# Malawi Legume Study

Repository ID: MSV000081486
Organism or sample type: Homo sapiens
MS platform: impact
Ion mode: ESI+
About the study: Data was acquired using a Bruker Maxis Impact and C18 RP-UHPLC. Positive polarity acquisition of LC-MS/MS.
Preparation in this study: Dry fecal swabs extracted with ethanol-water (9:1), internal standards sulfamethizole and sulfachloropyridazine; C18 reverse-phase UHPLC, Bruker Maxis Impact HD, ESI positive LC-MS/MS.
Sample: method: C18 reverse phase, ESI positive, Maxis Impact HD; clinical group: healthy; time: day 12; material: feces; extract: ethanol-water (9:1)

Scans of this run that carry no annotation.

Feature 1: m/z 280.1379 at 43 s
* 102.0612 ... 84
* 109.0645 ... 74
* 114.0532 ... 79
* 116.0720 ... 999
* 133.0303 ... 238
* 136.0761 ... 956
* 137.0786 ... 142
* 150.0571 ... 748
* 223.1686 ... 84
* 228.9951 ... 84
* 235.1228 ... 86
* 258.0354 ... 109
* 262.0762 ... 172
* 280.1342 ... 137

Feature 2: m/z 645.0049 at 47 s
* 148.1213 ... 779
* 206.9406 ... 853
* 384.3899 ... 804
* 403.9888 ... 658
* 435.9929 ... 707
* 503.7512 ... 804
* 525.6058 ... 902
* 530.9926 ... 634
* 554.5307 ... 658
* 559.0711 ... 609
* 564.8555 ... 779
* 582.9545 ... 731
* 600.8521 ... 828
* 645.0131 ... 999

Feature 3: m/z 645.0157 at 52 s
* 164.9886 ... 488
* 180.9251 ... 510
* 339.2704 ... 799
* 359.7873 ... 577
* 387.4564 ... 643
* 413.0355 ... 577
* 432.9344 ... 599
* 452.3736 ... 732
* 487.3486 ... 999
* 496.3470 ... 710
* 525.9623 ... 777
* 541.9647 ... 510
* 558.6899 ... 755
* 641.5154 ... 555

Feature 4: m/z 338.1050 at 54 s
* 134.1010 ... 307
* 198.0365 ... 320
* 198.8528 ... 333
* 223.9866 ... 256
* 239.2353 ... 243
* 254.9319 ... 256
* 269.1987 ... 282
* 271.9671 ... 538
* 279.9717 ... 615
* 292.9038 ... 448
* 313.2112 ... 576
* 314.9987 ... 243
* 332.1599 ... 320
* 338.1061 ... 999

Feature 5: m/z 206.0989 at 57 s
* 115.0545 ... 19
* 117.0580 ... 15
* 118.0659 ... 51
* 130.0669 ... 28
* 132.0821 ... 31
* 142.0640 ... 20
* 144.0801 ... 109
* 146.0602 ... 321
* 147.0638 ... 26
* 159.0898 ... 50
* 160.0925 ... 16
* 170.0605 ... 55
* 188.0696 ... 999
* 189.0727 ... 139

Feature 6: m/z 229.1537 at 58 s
* 86.0979 ... 417
* 116.0721 ... 710
* 118.0885 ... 59
* 119.9502 ... 59
* 126.0424 ... 54
* 143.9677 ... 57
* 163.9377 ... 48
* 184.0945 ... 46
* 184.9991 ... 54
* 186.9517 ... 96
* 193.1271 ... 61
* 204.9703 ... 50
* 211.1140 ... 50
* 229.1526 ... 999

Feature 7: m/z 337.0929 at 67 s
* 115.0091 ... 916
* 142.9310 ... 624
* 178.0570 ... 583
* 178.1333 ... 687
* 180.9322 ... 812
* 226.8697 ... 521
* 279.1265 ... 521
* 286.9946 ... 624
* 300.9016 ... 750
* 312.9182 ... 833
* 320.2121 ... 583
* 331.2138 ... 999
* 332.0487 ... 645
* 332.9800 ... 604

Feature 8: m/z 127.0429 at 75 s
* 82.0670 ... 79
* 84.9620 ... 811
* 99.0037 ... 59
* 102.9717 ... 127
* 108.0443 ... 120
* 109.0301 ... 39
* 120.9801 ... 41
* 127.0397 ... 999

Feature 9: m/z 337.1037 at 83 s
* 125.8462 ... 56
* 175.1529 ... 54
* 204.0187 ... 88
* 209.9604 ... 66
* 231.0044 ... 69
* 242.9234 ... 59
* 254.9203 ... 51
* 258.9588 ... 66
* 289.0823 ... 61
* 303.1779 ... 71
* 316.9820 ... 54
* 329.8160 ... 88
* 332.9490 ... 78
* 337.1036 ... 999

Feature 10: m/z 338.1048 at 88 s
* 136.0648 ... 201
* 159.9720 ... 284
* 166.0850 ... 132
* 170.0164 ... 139
* 183.0374 ... 187
* 200.9388 ... 243
* 200.9998 ... 139
* 221.0304 ... 208
* 226.0327 ... 139
* 280.9454 ... 166
* 286.9382 ... 194
* 298.0332 ... 173
* 314.9702 ... 146
* 338.1049 ... 999

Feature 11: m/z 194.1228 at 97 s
* 79.0600 ... 204
* 86.0979 ... 184
* 107.0563 ... 235
* 135.0471 ... 999
* 136.0484 ... 204
* 144.0484 ... 184
* 152.9488 ... 224
* 154.9987 ... 204
* 164.1063 ... 214
* 170.9305 ... 306
* 183.0356 ... 357
* 188.9664 ... 214

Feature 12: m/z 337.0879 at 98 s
* 80.9512 ... 490
* 130.0358 ... 471
* 175.1198 ... 509
* 205.0052 ... 471
* 254.9718 ... 999
* 261.9327 ... 603
* 267.9561 ... 773
* 275.9513 ... 509
* 276.9074 ... 754
* 282.0341 ... 622
* 301.0567 ... 471
* 306.8890 ... 603
* 313.2098 ... 603
* 331.2202 ... 943

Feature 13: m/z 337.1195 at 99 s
* 130.0630 ... 641
* 136.0811 ... 794
* 157.0313 ... 641
* 184.0021 ... 564
* 194.1993 ... 769
* 219.0167 ... 615
* 221.0201 ... 564
* 273.0855 ... 769
* 281.1953 ... 717
* 290.0865 ... 589
* 304.9109 ... 615
* 307.8906 ... 973
* 315.7391 ... 999
* 329.3671 ... 666

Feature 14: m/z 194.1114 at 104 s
* 118.9451 ... 163
* 118.9627 ... 137
* 120.0825 ... 170
* 135.0059 ... 222
* 135.0439 ... 999
* 136.0431 ... 150
* 149.0106 ... 157
* 152.9566 ... 196
* 162.0078 ... 235
* 167.9688 ... 196
* 170.9688 ... 548
* 180.0471 ... 157
* 182.0229 ... 163
* 189.0446 ... 216

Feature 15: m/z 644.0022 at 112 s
* 204.0842 ... 115
* 329.1234 ... 82
* 382.8405 ... 85
* 422.1174 ... 77
* 447.9531 ... 82
* 473.1038 ... 87
* 476.0922 ... 70
* 486.3513 ... 77
* 498.2570 ... 97
* 513.0739 ... 72
* 520.9240 ... 80
* 554.0446 ... 72
* 597.9771 ... 75
* 644.0091 ... 999

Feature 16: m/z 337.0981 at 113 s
* 120.0791 ... 897
* 196.9723 ... 713
* 219.1497 ... 489
* 225.0076 ... 551
* 236.0986 ... 489
* 248.1470 ... 612
* 264.0062 ... 408
* 287.0424 ... 408
* 287.0829 ... 999
* 308.9147 ... 428
* 335.3103 ... 571

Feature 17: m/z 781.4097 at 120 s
* 181.0979 ... 175
* 187.1084 ... 470
* 199.1053 ... 210
* 252.1390 ... 99
* 296.1736 ... 105
* 336.0022 ... 99
* 355.1931 ... 244
* 356.1988 ... 94
* 367.1996 ... 295
* 440.1333 ... 94
* 551.5092 ... 105
* 561.0028 ... 115
* 568.3244 ... 94
* 781.4098 ... 999

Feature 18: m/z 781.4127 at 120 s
* 169.0957 ... 133
* 186.0711 ... 97
* 187.1059 ... 269
* 199.1043 ... 138
* 211.1071 ... 97
* 229.1161 ... 143
* 355.1958 ... 427
* 367.1958 ... 129
* 553.2998 ... 162
* 596.3271 ... 102
* 629.6257 ... 102
* 635.9973 ... 97
* 672.7082 ... 119
* 781.4111 ... 999

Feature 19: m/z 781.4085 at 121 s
* 171.1192 ... 113
* 187.1080 ... 410
* 199.0988 ... 122
* 304.1581 ... 93
* 355.2020 ... 122
* 356.1899 ... 93
* 368.2096 ... 130
* 477.8103 ... 96
* 483.1814 ... 96
* 553.3043 ... 96
* 554.3121 ... 184
* 609.1909 ... 96
* 681.2932 ... 93
* 781.4062 ... 999

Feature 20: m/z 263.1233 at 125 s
* 116.0711 ... 999
* 117.0772 ... 129
* 119.8749 ... 99
* 120.0829 ... 686
* 121.0942 ... 61
* 158.9724 ... 78
* 165.0943 ... 82
* 172.9910 ... 61
* 226.8772 ... 58
* 238.9411 ... 75
* 261.1296 ... 61

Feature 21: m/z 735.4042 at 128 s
* 169.0956 ... 192
* 266.1444 ... 89
* 274.1332 ... 151
* 296.1534 ... 79
* 298.9824 ... 64
* 330.9399 ... 57
* 365.2065 ... 58
* 371.1915 ... 623
* 388.0648 ... 67
* 415.4551 ... 55
* 462.2621 ... 55
* 619.5609 ... 101
* 713.3991 ... 64
* 735.4063 ... 999

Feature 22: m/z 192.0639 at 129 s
* 75.0392 ... 33
* 84.9599 ... 49
* 88.0400 ... 54
* 128.0493 ... 40
* 135.0507 ... 54
* 139.9808 ... 50
* 146.0608 ... 999
* 147.0624 ... 57
* 147.1189 ... 36
* 154.9998 ... 43
* 157.9671 ... 45
* 168.9467 ... 36
* 174.0566 ... 318
* 192.0653 ... 146

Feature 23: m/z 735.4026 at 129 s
* 141.1027 ... 223
* 169.0973 ... 154
* 169.1332 ... 94
* 177.0865 ... 121
* 195.1074 ... 126
* 266.1518 ... 190
* 275.1443 ... 154
* 325.9552 ... 94
* 337.2263 ... 139
* 365.2133 ... 106
* 371.1903 ... 999
* 541.6898 ... 104
* 560.9235 ... 96
* 735.4038 ... 981

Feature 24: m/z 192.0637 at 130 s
* 84.9638 ... 58
* 87.0472 ... 65
* 107.0537 ... 47
* 118.0645 ... 39
* 135.0459 ... 78
* 146.0597 ... 999
* 147.0618 ... 136
* 159.0287 ... 65
* 163.9196 ... 41
* 167.9662 ... 54
* 174.0545 ... 339
* 192.0656 ... 166

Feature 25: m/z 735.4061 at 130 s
* 141.1018 ... 93
* 169.0980 ... 210
* 195.1122 ... 126
* 266.1503 ... 169
* 274.1389 ... 251
* 347.1028 ... 96
* 371.1923 ... 739
* 372.1956 ... 314
* 511.1042 ... 93
* 564.4064 ... 98
* 599.2283 ... 93
* 622.0329 ... 134
* 664.3734 ... 109
* 735.4081 ... 999

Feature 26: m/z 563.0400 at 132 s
* 110.1303 ... 68
* 156.0073 ... 85
* 247.0787 ... 79
* 271.0321 ... 107
* 272.0410 ... 75
* 293.0127 ... 999
* 293.1248 ... 53
* 294.0135 ... 256
* 295.0180 ... 115
* 414.0886 ... 48
* 451.9277 ... 45
* 463.8744 ... 45
* 496.8721 ... 48
* 526.4316 ... 50

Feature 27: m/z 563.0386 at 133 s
* 140.0172 ... 44
* 204.0821 ... 32
* 271.0270 ... 52
* 290.0075 ... 41
* 292.9586 ... 43
* 293.0128 ... 999
* 294.0127 ... 162
* 295.0073 ... 131
* 311.0297 ... 93
* 345.0010 ... 52
* 363.0097 ... 80
* 371.9833 ... 29
* 487.5787 ... 31
* 515.1187 ... 31

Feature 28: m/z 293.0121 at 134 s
* 156.0115 ... 32
* 208.9526 ... 32
* 216.0877 ... 36
* 235.9818 ... 45
* 241.2343 ... 33
* 244.0839 ... 41
* 244.1665 ... 41
* 257.0868 ... 32
* 276.9012 ... 32
* 283.0023 ... 46
* 287.1454 ... 34
* 287.2974 ... 50
* 291.0812 ... 31
* 293.0107 ... 999

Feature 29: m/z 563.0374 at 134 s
* 167.9854 ... 36
* 271.0288 ... 137
* 290.0043 ... 32
* 292.9716 ... 77
* 293.0132 ... 999
* 294.0188 ... 132
* 295.0118 ... 60
* 300.8010 ... 33
* 311.0239 ... 103
* 313.0217 ... 56
* 389.9075 ... 46
* 438.0565 ... 32
* 474.1216 ... 39
* 513.3931 ... 32

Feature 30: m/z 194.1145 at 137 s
* 91.0593 ... 287
* 98.9643 ... 227
* 118.9480 ... 356
* 120.0830 ... 999
* 135.0438 ... 771
* 168.9907 ... 277
* 169.9639 ... 287
* 182.0094 ... 277

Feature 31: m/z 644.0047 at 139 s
* 144.0570 ... 131
* 278.9887 ... 101
* 436.1487 ... 101
* 458.5580 ... 104
* 459.6943 ... 114
* 501.5740 ... 107
* 508.6922 ... 121
* 547.1472 ... 111
* 556.9855 ... 148
* 572.7615 ... 127
* 594.4365 ... 104
* 604.6453 ... 114
* 622.0236 ... 131
* 644.0107 ... 999

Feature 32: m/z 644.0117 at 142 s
* 217.1420 ... 169
* 246.8869 ... 94
* 306.9773 ... 114
* 340.1863 ... 98
* 412.1957 ... 101
* 413.2525 ... 120
* 435.3928 ... 114
* 473.9681 ... 104
* 487.5766 ... 172
* 497.9189 ... 133
* 499.9757 ... 104
* 593.9601 ... 107
* 641.3707 ... 114
* 644.0027 ... 999

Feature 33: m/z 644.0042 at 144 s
* 111.0614 ... 82
* 341.0056 ... 73
* 396.3241 ... 80
* 448.3206 ... 77
* 509.6901 ... 71
* 525.8844 ... 75
* 531.8353 ... 73
* 535.9543 ... 71
* 553.7373 ... 71
* 560.9805 ... 73
* 562.5731 ... 73
* 564.3082 ... 73
* 640.9962 ... 102
* 644.0124 ... 999

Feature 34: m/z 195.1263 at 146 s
* 84.0284 ... 516
* 134.1005 ... 548
* 135.0439 ... 999
* 136.0409 ... 338
* 170.1087 ... 403
* 170.9652 ... 677
* 171.0062 ... 322
* 190.9596 ... 371
* 191.0162 ... 645
* 195.1248 ... 403

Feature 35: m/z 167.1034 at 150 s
* 84.9620 ... 786
* 102.9719 ... 250
* 120.9844 ... 51
* 125.9879 ... 250
* 135.9071 ... 35
* 136.0474 ... 47
* 138.9778 ... 57
* 142.9630 ... 41
* 143.9954 ... 194
* 150.9909 ... 37
* 151.0476 ... 65
* 161.9423 ... 41
* 161.9757 ... 43
* 167.1049 ... 999

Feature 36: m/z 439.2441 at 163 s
* 119.0478 ... 154
* 136.0762 ... 110
* 147.0437 ... 465
* 204.0992 ... 999
* 205.1046 ... 168
* 274.1565 ... 157
* 275.1737 ... 238
* 292.1999 ... 896
* 293.2079 ... 472
* 302.8521 ... 117
* 311.0060 ... 117
* 342.3633 ... 124
* 401.9919 ... 121
* 439.2446 ... 626

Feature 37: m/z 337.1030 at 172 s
* 84.0491 ... 52
* 151.0688 ... 50
* 159.0154 ... 50
* 182.0865 ... 109
* 205.0488 ... 65
* 206.9293 ... 55
* 217.0212 ... 53
* 234.1666 ... 60
* 276.9731 ... 79
* 329.0675 ... 55
* 331.2157 ... 72
* 333.2249 ... 53
* 335.1929 ... 79
* 337.1030 ... 999

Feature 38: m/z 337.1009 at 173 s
* 164.0732 ... 60
* 247.0061 ... 67
* 250.9556 ... 63
* 266.0878 ... 63
* 269.1280 ... 67
* 275.1462 ... 67
* 276.1325 ... 81
* 282.0587 ... 81
* 291.0813 ... 113
* 308.0451 ... 63
* 312.9111 ... 67
* 332.2148 ... 63
* 335.2156 ... 63
* 337.1043 ... 999

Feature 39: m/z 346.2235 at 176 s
* 174.0749 ... 89
* 201.0075 ... 80
* 203.1033 ... 77
* 244.9177 ... 92
* 247.0573 ... 83
* 287.1520 ... 143
* 304.0591 ... 92
* 315.0744 ... 77
* 318.9330 ... 89
* 319.8248 ... 134
* 324.1599 ... 95
* 327.1238 ... 110
* 344.6651 ... 104
* 346.2273 ... 999

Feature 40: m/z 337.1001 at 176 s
* 120.0818 ... 80
* 120.9793 ... 72
* 164.0368 ... 74
* 164.0699 ... 218
* 165.0727 ... 85
* 187.0093 ... 98
* 206.0076 ... 104
* 238.0049 ... 74
* 288.9750 ... 93
* 300.9576 ... 77
* 317.1127 ... 85
* 320.9020 ... 80
* 331.2158 ... 274
* 337.1024 ... 999

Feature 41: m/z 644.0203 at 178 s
* 253.1013 ... 832
* 341.9262 ... 624
* 388.6863 ... 874
* 421.2461 ... 666
* 422.1984 ... 645
* 473.3139 ... 915
* 478.3591 ... 770
* 490.1895 ... 645
* 503.9893 ... 957
* 504.5304 ... 707
* 527.3890 ... 999
* 575.1553 ... 666
* 596.4465 ... 666
* 641.7278 ... 915

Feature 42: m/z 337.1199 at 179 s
* 80.9525 ... 927
* 99.1134 ... 785
* 198.8950 ... 713
* 212.8382 ... 999
* 247.0465 ... 951
* 274.8423 ... 761
* 274.9884 ... 737
* 293.0749 ... 880
* 293.1568 ... 737
* 295.0357 ... 975
* 309.9826 ... 904
* 316.0474 ... 785
* 318.9737 ... 761
* 328.1731 ... 785

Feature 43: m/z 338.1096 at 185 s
* 84.0835 ... 597
* 137.0848 ... 428
* 178.0690 ... 519
* 182.0862 ... 856
* 198.9643 ... 402
* 222.0670 ... 493
* 228.8927 ... 376
* 231.1221 ... 428
* 241.0398 ... 415
* 248.0918 ... 350
* 303.1323 ... 999
* 322.0002 ... 350
* 329.1200 ... 467
* 331.2183 ... 428

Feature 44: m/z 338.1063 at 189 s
* 118.9953 ... 675
* 151.0189 ... 729
* 187.0788 ... 513
* 209.0808 ... 972
* 238.8909 ... 621
* 265.7773 ... 540
* 266.0391 ... 972
* 268.9250 ... 621
* 270.9734 ... 567
* 291.1060 ... 702
* 307.9491 ... 756
* 313.2089 ... 864
* 314.3771 ... 999
* 324.9237 ... 567

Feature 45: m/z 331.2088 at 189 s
* 95.0874 ... 69
* 110.0684 ... 54
* 149.0441 ... 54
* 202.9639 ... 56
* 203.1814 ... 56
* 259.1127 ... 56
* 273.1475 ... 58
* 276.9620 ... 60
* 278.9317 ... 54
* 288.9175 ... 66
* 308.0266 ... 69
* 319.0632 ... 58
* 329.1819 ... 133
* 331.2086 ... 999

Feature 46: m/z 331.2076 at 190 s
* 127.1033 ... 109
* 149.0569 ... 184
* 168.1121 ... 144
* 205.0087 ... 83
* 244.9274 ... 112
* 245.0204 ... 83
* 282.1422 ... 81
* 284.1505 ... 86
* 290.6798 ... 112
* 308.0788 ... 89
* 311.1950 ... 104
* 315.1792 ... 147
* 329.1923 ... 248
* 331.2068 ... 999

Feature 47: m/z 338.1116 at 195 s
* 159.0809 ... 204
* 180.9325 ... 394
* 202.0884 ... 229
* 218.0468 ... 197
* 259.9644 ... 223
* 270.9395 ... 216
* 274.0218 ... 312
* 275.0971 ... 248
* 276.7290 ... 197
* 276.9825 ... 191
* 281.0217 ... 216
* 305.8945 ... 191
* 311.1295 ... 216
* 338.1067 ... 999

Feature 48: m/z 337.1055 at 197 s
* 161.9866 ... 717
* 163.1730 ... 478
* 200.1033 ... 608
* 202.0860 ... 652
* 212.1433 ... 652
* 217.0940 ... 630
* 226.9224 ... 999
* 227.0822 ... 543
* 228.9269 ... 543
* 230.1264 ... 500
* 285.1286 ... 826
* 286.0556 ... 500
* 288.1964 ... 521
* 304.1389 ... 500

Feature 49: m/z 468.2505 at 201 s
* 211.1243 ... 201
* 212.1285 ... 118
* 270.1397 ... 265
* 271.1465 ... 144
* 285.1585 ... 367
* 343.1608 ... 246
* 344.1696 ... 999
* 345.1677 ... 147
* 349.0759 ... 115
* 363.1810 ... 121
* 383.8201 ... 109
* 402.9073 ... 118
* 466.2250 ... 172
* 468.2448 ... 150

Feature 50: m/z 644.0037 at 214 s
* 81.0741 ... 105
* 141.0214 ... 131
* 209.9907 ... 158
* 239.0855 ... 108
* 403.0801 ... 112
* 413.8245 ... 145
* 418.6969 ... 128
* 457.3710 ... 128
* 477.9332 ... 115
* 487.5375 ... 112
* 488.6685 ... 138
* 553.8300 ... 108
* 570.9128 ... 128
* 644.0128 ... 999

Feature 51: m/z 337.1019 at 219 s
* 89.0612 ... 52
* 97.0143 ... 56
* 120.0798 ... 56
* 125.0817 ... 73
* 238.0947 ... 93
* 250.1352 ... 52
* 267.1381 ... 70
* 279.9692 ... 58
* 292.9284 ... 68
* 315.1368 ... 58
* 324.1382 ... 102
* 326.9062 ... 56
* 331.2130 ... 72
* 337.1044 ... 999

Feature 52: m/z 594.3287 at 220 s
* 136.0769 ... 23
* 164.0702 ... 36
* 211.1206 ... 43
* 212.1215 ... 34
* 269.1217 ... 22
* 270.1341 ... 40
* 343.1638 ... 999
* 344.1673 ... 346
* 345.1694 ... 121
* 466.2303 ... 29
* 467.2361 ... 59
* 468.2428 ... 23
* 591.3167 ... 516
* 592.3188 ... 166

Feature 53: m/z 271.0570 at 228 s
* 80.9498 ... 47
* 137.0001 ... 51
* 166.9754 ... 49
* 182.9914 ... 49
* 183.9860 ... 61
* 197.0083 ... 51
* 225.0049 ... 57
* 243.0550 ... 156
* 248.9413 ... 66
* 249.0643 ... 61
* 254.2427 ... 76
* 260.2235 ... 55
* 264.0169 ... 53
* 271.0577 ... 999

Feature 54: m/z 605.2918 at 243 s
* 126.0595 ... 112
* 133.0863 ... 163
* 179.0712 ... 125
* 180.1012 ... 999
* 181.1025 ... 125
* 254.9525 ... 122
* 301.1484 ... 203
* 302.1624 ... 139
* 303.1719 ... 139
* 304.1753 ... 132
* 345.8980 ... 108
* 374.1000 ... 112
* 501.2278 ... 112
* 579.1543 ... 122

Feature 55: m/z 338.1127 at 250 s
* 142.0869 ... 534
* 166.0756 ... 586
* 280.9973 ... 586
* 290.0227 ... 706
* 298.7273 ... 500
* 306.6682 ... 586
* 308.1080 ... 551
* 308.8961 ... 723
* 318.9898 ... 430
* 319.8881 ... 568
* 320.1385 ... 551
* 320.1683 ... 534
* 329.1458 ... 448
* 329.6747 ... 999

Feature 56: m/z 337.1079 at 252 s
* 161.0816 ... 62
* 196.8887 ... 131
* 210.1196 ... 94
* 218.0264 ... 72
* 231.0658 ... 57
* 235.0156 ... 59
* 291.1494 ... 74
* 296.1630 ... 69
* 299.2172 ... 72
* 304.0957 ... 69
* 305.1007 ... 82
* 331.1739 ... 67
* 331.2162 ... 136
* 337.1057 ... 999

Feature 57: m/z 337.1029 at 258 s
* 107.0879 ... 65
* 134.0926 ... 58
* 166.0782 ... 73
* 200.0296 ... 56
* 201.0112 ... 69
* 213.9899 ... 62
* 225.1419 ... 62
* 266.8768 ... 58
* 281.1230 ... 82
* 295.1982 ... 56
* 296.1606 ... 113
* 329.1752 ... 65
* 331.2140 ... 149
* 337.1047 ... 999

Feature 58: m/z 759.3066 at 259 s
* 195.0968 ... 107
* 196.1002 ... 121
* 269.1455 ... 96
* 297.1192 ... 450
* 298.1230 ... 127
* 299.1375 ... 239
* 316.1605 ... 75
* 390.1044 ... 80
* 550.0083 ... 82
* 583.2545 ... 999
* 584.2604 ... 396
* 585.2673 ... 73
* 608.2538 ... 73
* 614.7388 ... 84

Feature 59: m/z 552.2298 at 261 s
* 191.9859 ... 84
* 395.2248 ... 315
* 413.2383 ... 510
* 414.2383 ... 289
* 417.2099 ... 84
* 431.2441 ... 180
* 432.2539 ... 211
* 493.1970 ... 383
* 494.1894 ... 137
* 511.2019 ... 237
* 512.2298 ... 117
* 529.2140 ... 999
* 530.2174 ... 410
* 531.1958 ... 102

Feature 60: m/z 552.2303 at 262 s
* 251.0939 ... 78
* 395.2240 ... 200
* 413.2361 ... 585
* 414.2393 ... 267
* 431.2485 ... 339
* 449.2626 ... 95
* 493.1898 ... 271
* 494.2005 ... 130
* 511.2036 ... 299
* 512.2145 ... 119
* 513.1998 ... 116
* 529.2141 ... 999
* 530.2178 ... 262
* 531.2087 ... 84

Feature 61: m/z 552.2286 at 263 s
* 269.1044 ... 63
* 349.0649 ... 73
* 395.2247 ... 197
* 396.2357 ... 79
* 413.2367 ... 385
* 431.2477 ... 256
* 432.2469 ... 97
* 449.2587 ... 88
* 493.1870 ... 135
* 511.2030 ... 324
* 513.1987 ... 61
* 529.2158 ... 999
* 530.2276 ... 259
* 531.2101 ... 134

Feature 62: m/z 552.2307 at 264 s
* 331.1592 ... 73
* 395.2271 ... 263
* 413.2370 ... 526
* 414.2411 ... 103
* 431.2439 ... 185
* 432.2477 ... 130
* 493.1958 ... 183
* 494.1911 ... 106
* 511.2045 ... 363
* 513.2094 ... 54
* 529.2161 ... 999
* 530.2144 ... 378
* 531.2079 ... 63
* 547.2332 ... 51

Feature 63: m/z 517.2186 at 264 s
* 142.9387 ... 999
* 162.1125 ... 153
* 167.0222 ... 79
* 187.1310 ... 87
* 237.8718 ... 87
* 313.1468 ... 90
* 321.2616 ... 82
* 354.9509 ... 93
* 393.1268 ... 79
* 408.1289 ... 79
* 463.2119 ... 101
* 484.2437 ... 87
* 500.4912 ... 120
* 517.2217 ... 519

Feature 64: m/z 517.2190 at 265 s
* 142.9378 ... 999
* 162.2122 ... 62
* 324.8872 ... 66
* 355.2032 ... 69
* 357.2686 ... 85
* 361.9660 ... 83
* 380.1389 ... 83
* 393.1852 ... 66
* 402.1331 ... 88
* 437.2540 ... 71
* 457.0774 ... 69
* 463.7148 ... 80
* 489.2173 ... 90
* 517.2241 ... 538

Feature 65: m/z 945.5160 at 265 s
* 121.0295 ... 67
* 127.0783 ... 65
* 181.1278 ... 65
* 195.0746 ... 61
* 339.2646 ... 134
* 357.2800 ... 999
* 358.2843 ... 260
* 374.2928 ... 75
* 375.3021 ... 115
* 473.2720 ... 75
* 706.3940 ... 103
* 708.6467 ... 69
* 752.5767 ... 73
* 942.0022 ... 69

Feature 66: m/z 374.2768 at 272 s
* 145.1025 ... 97
* 159.1161 ... 70
* 199.1456 ... 57
* 213.1629 ... 114
* 227.1775 ... 40
* 239.1791 ... 107
* 245.1525 ... 85
* 254.2010 ... 59
* 261.1839 ... 42
* 337.2523 ... 72
* 355.2620 ... 999
* 356.2651 ... 238
* 357.2701 ... 40
* 374.2793 ... 85

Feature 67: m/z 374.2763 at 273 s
* 145.1013 ... 55
* 159.1161 ... 58
* 199.1467 ... 57
* 213.1611 ... 69
* 227.1785 ... 58
* 239.1782 ... 103
* 245.1520 ... 73
* 254.2012 ... 55
* 273.1847 ... 54
* 337.2536 ... 73
* 355.2624 ... 999
* 356.2656 ... 313
* 357.2679 ... 45
* 374.2780 ... 93

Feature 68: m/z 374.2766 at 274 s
* 145.1014 ... 53
* 159.1154 ... 52
* 185.1313 ... 37
* 199.1464 ... 43
* 213.1623 ... 81
* 227.1800 ... 49
* 239.1780 ... 78
* 245.1534 ... 80
* 254.2012 ... 54
* 273.1834 ... 37
* 337.2526 ... 56
* 355.2628 ... 999
* 356.2651 ... 306
* 374.2773 ... 85

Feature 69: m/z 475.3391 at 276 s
* 119.0890 ... 95
* 123.0566 ... 85
* 140.0782 ... 120
* 150.0127 ... 95
* 162.9595 ... 107
* 268.1676 ... 88
* 355.1078 ... 113
* 371.0802 ... 101
* 389.0919 ... 85
* 393.2260 ... 113
* 400.1510 ... 85
* 414.8364 ... 113
* 415.8319 ... 91
* 475.3361 ... 999

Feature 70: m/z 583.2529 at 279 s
* 142.9381 ... 90
* 233.1177 ... 85
* 297.1206 ... 454
* 298.1228 ... 142
* 299.1346 ... 85
* 316.1893 ... 75
* 317.1460 ... 77
* 404.2126 ... 75
* 408.1823 ... 75
* 434.1116 ... 90
* 461.1967 ... 75
* 465.2235 ... 90
* 524.4517 ... 87
* 583.2610 ... 999

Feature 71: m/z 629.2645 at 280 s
* 240.0537 ... 333
* 303.1680 ... 116
* 327.0988 ... 206
* 329.1132 ... 114
* 341.1169 ... 146
* 345.1134 ... 245
* 347.1309 ... 206
* 363.1208 ... 274
* 365.1390 ... 153
* 400.1257 ... 257
* 401.1367 ... 229
* 506.1880 ... 194
* 627.2513 ... 170
* 629.2664 ... 999

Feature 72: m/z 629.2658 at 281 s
* 180.1026 ... 299
* 345.1132 ... 535
* 347.1287 ... 422
* 357.1133 ... 141
* 363.1215 ... 180
* 365.1412 ... 304
* 366.1454 ... 178
* 399.1174 ... 154
* 400.1277 ... 207
* 401.1431 ... 141
* 506.1922 ... 240
* 508.2176 ... 220
* 627.2528 ... 145
* 629.2669 ... 999

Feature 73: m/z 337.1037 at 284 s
* 79.0212 ... 87
* 95.0895 ... 71
* 180.1004 ... 287
* 181.1043 ... 112
* 196.0504 ... 66
* 240.0556 ... 155
* 247.1860 ... 73
* 253.1212 ... 78
* 258.0651 ... 66
* 301.1546 ... 139
* 303.1712 ... 139
* 310.1166 ... 84
* 316.1220 ... 68
* 337.1038 ... 999

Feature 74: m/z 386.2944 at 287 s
* 96.0897 ... 414
* 101.0972 ... 385
* 105.0286 ... 599
* 110.1030 ... 385
* 144.1022 ... 999
* 154.0273 ... 514
* 183.1732 ... 785
* 198.8991 ... 585
* 248.9830 ... 414
* 304.2771 ... 500
* 327.8987 ... 400
* 343.1198 ... 556
* 357.9726 ... 457
* 384.2663 ... 485

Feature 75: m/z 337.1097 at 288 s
* 105.0039 ... 489
* 126.0906 ... 510
* 154.0182 ... 550
* 172.9704 ... 611
* 180.1090 ... 530
* 181.1864 ... 408
* 205.0360 ... 550
* 229.0050 ... 550
* 246.9166 ... 408
* 272.0231 ... 938
* 299.9165 ... 489
* 303.1725 ... 999
* 305.9978 ... 530
* 306.1031 ... 489

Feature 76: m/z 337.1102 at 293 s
* 98.1120 ... 63
* 125.0539 ... 65
* 179.0100 ... 96
* 236.1119 ... 53
* 244.9820 ... 63
* 247.0711 ... 57
* 292.9059 ... 70
* 293.2426 ... 65
* 298.9486 ... 57
* 303.9424 ... 57
* 316.1395 ... 84
* 335.0120 ... 51
* 335.2235 ... 106
* 337.1061 ... 999

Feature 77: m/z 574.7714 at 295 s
* 85.0303 ... 97
* 237.0233 ... 96
* 279.0360 ... 102
* 299.0533 ... 65
* 335.0323 ... 94
* 395.2408 ... 71
* 396.9375 ... 81
* 425.0976 ... 91
* 436.1913 ... 81
* 481.0786 ... 126
* 554.2610 ... 138
* 563.2658 ... 999
* 563.7640 ... 437
* 564.2668 ... 128

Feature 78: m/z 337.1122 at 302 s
* 148.0785 ... 760
* 162.0760 ... 456
* 204.8817 ... 478
* 258.9026 ... 456
* 259.8936 ... 543
* 263.0520 ... 695
* 291.0121 ... 478
* 293.0272 ... 782
* 298.1003 ... 565
* 303.8933 ... 543
* 317.0530 ... 456
* 318.0267 ... 500
* 331.2131 ... 912
* 335.2152 ... 999

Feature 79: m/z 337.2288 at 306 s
* 167.0671 ... 396
* 197.0548 ... 641
* 198.0581 ... 509
* 209.0369 ... 415
* 221.0259 ... 452
* 224.9798 ... 528
* 235.0117 ... 528
* 267.0132 ... 528
* 287.9084 ... 528
* 296.1408 ... 698
* 312.0895 ... 471
* 313.2323 ... 603
* 316.3055 ... 415
* 335.1917 ... 999

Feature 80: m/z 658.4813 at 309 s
* 115.0378 ... 93
* 117.0925 ... 999
* 134.1004 ... 88
* 154.0221 ... 140
* 175.1332 ... 228
* 208.0114 ... 99
* 208.8536 ... 85
* 233.1748 ... 216
* 300.8636 ... 99
* 591.5892 ... 105
* 592.5035 ... 123
* 597.1589 ... 99
* 628.5375 ... 88
* 637.9278 ... 88

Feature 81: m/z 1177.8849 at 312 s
* 175.1485 ... 20
* 195.1376 ... 22
* 215.1782 ... 21
* 275.2009 ... 22
* 339.2655 ... 32
* 357.2783 ... 999
* 358.2814 ... 258
* 359.2824 ... 33
* 375.2889 ... 103
* 376.2883 ... 25
* 393.2993 ... 17
* 785.5944 ... 319
* 786.5976 ... 153
* 787.5992 ... 46

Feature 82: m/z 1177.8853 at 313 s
* 175.1486 ... 35
* 195.1365 ... 31
* 215.1816 ... 23
* 275.2011 ... 23
* 339.2661 ... 24
* 357.2135 ... 23
* 357.2778 ... 999
* 358.2821 ... 259
* 359.2856 ... 64
* 375.2905 ... 120
* 767.5853 ... 28
* 785.5944 ... 375
* 786.5952 ... 181
* 787.5975 ... 49

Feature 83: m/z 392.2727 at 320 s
* 85.0314 ... 427
* 135.1151 ... 37
* 144.0999 ... 66
* 151.0704 ... 39
* 159.1249 ... 46
* 244.1415 ... 37
* 267.1649 ... 38
* 314.8115 ... 39
* 333.2121 ... 70
* 350.1152 ... 40
* 360.1008 ... 46
* 371.0319 ... 38
* 390.2038 ... 53
* 392.2784 ... 999

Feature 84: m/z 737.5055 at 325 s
* 135.1161 ... 28
* 150.9007 ... 20
* 184.0754 ... 51
* 275.1665 ... 30
* 285.0361 ... 22
* 366.1422 ... 22
* 421.9939 ... 26
* 451.0649 ... 26
* 522.5196 ... 26
* 535.0531 ... 25
* 580.1229 ... 21
* 634.6436 ... 22
* 638.9990 ... 28
* 737.5036 ... 999

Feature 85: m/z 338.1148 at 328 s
* 81.0744 ... 525
* 111.0816 ... 423
* 123.0802 ... 491
* 133.0327 ... 542
* 164.8851 ... 457
* 200.0323 ... 474
* 221.0313 ... 559
* 226.9995 ... 559
* 249.0681 ... 440
* 255.1768 ... 508
* 288.8714 ... 457
* 329.1715 ... 457
* 331.1780 ... 999
* 338.1134 ... 999

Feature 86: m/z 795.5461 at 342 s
* 184.0715 ... 20
* 215.0310 ... 24
* 242.1592 ... 28
* 357.0588 ... 20
* 358.8510 ... 20
* 499.0053 ... 20
* 500.8024 ... 20
* 597.5106 ... 20
* 616.7581 ... 23
* 713.0258 ... 27
* 717.4094 ... 20
* 755.0576 ... 22
* 779.5921 ... 21
* 795.5475 ... 999

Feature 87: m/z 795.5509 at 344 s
* 191.0461 ... 44
* 192.8763 ... 48
* 279.1427 ... 48
* 299.1340 ... 70
* 385.3506 ... 44
* 513.3099 ... 67
* 529.8435 ... 44
* 547.4594 ... 52
* 674.0261 ... 54
* 677.0161 ... 44
* 680.2170 ... 55
* 727.7649 ... 46
* 749.0582 ... 46
* 795.5520 ... 999

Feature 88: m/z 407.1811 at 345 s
* 84.0841 ... 67
* 184.9821 ... 59
* 232.9151 ... 55
* 241.0983 ... 55
* 308.1497 ... 59
* 313.9384 ... 55
* 321.2057 ... 55
* 346.3231 ... 65
* 357.9257 ... 93
* 375.0588 ... 75
* 381.8578 ... 63
* 383.0443 ... 79
* 388.2485 ... 75
* 407.1850 ... 999

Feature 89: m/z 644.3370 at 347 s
* 136.9219 ... 115
* 154.9312 ... 266
* 172.9447 ... 270
* 190.9540 ... 224
* 195.9587 ... 80
* 213.9749 ... 130
* 539.2723 ... 453
* 541.2747 ... 78
* 557.2845 ... 999
* 558.2960 ... 187
* 593.0076 ... 93
* 598.3118 ... 167
* 616.2977 ... 144
* 642.3700 ... 84

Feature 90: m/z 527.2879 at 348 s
* 88.0414 ... 324
* 106.0483 ... 103
* 142.9379 ... 999
* 184.0754 ... 107
* 233.0203 ... 107
* 261.2429 ... 127
* 328.8883 ... 103
* 339.3004 ... 114
* 341.3029 ... 620
* 342.3097 ... 114
* 354.3026 ... 269
* 483.7635 ... 117
* 503.5742 ... 103
* 508.2991 ... 138

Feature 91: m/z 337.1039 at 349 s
* 95.0727 ... 64
* 105.0053 ... 92
* 254.8783 ... 70
* 267.0969 ... 75
* 279.1920 ... 100
* 282.3089 ... 81
* 292.9464 ... 67
* 309.3009 ... 83
* 315.1023 ... 67
* 319.0068 ... 81
* 320.2937 ... 92
* 329.1768 ... 89
* 335.1918 ... 67
* 337.1041 ... 999
